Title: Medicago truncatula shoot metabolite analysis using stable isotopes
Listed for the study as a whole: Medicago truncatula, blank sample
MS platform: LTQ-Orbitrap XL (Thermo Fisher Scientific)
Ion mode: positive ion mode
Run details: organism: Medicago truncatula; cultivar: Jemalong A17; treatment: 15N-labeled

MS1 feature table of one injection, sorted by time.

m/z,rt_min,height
469.156,19.15,1.7e5
466.165,19.15,1.4e5
351.202,19.15,1.3e5
368.229,19.15,1.2e5
468.160,19.15,1.2e5
452.214,19.19,4.2e5
151.112,19.19,4.1e5
457.169,19.19,3.1e5
425.202,19.19,2.7e5
417.176,19.19,2.5e5
480.245,19.19,1.9e5
237.071,19.19,1.4e5
416.374,19.19,1.2e5
406.208,19.22,5.8e5
209.118,19.22,2.6e5
411.163,19.22,2.5e5
434.239,19.22,1.5e5
595.167,19.26,6.4e5
263.139,19.26,5.9e5
262.142,19.26,3.7e5
209.154,19.26,3.4e5
472.203,19.26,2.9e5
538.287,19.26,2.8e5
261.145,19.26,2.6e5
207.076,19.26,2.2e5
206.079,19.26,1.5e5
266.091,19.26,1.2e5
285.121,19.26,1.2e5
510.255,19.30,7.6e5
515.211,19.30,2.3e5
412.218,19.30,2.2e5
353.150,19.30,2.0e5
400.218,19.30,1.7e5
351.156,19.30,1.5e5
525.198,19.34,5.2e5
257.081,19.34,2.0e5
333.166,19.34,1.8e5
335.134,19.34,1.3e5
370.171,19.34,1.2e5
524.201,19.34,1.2e5
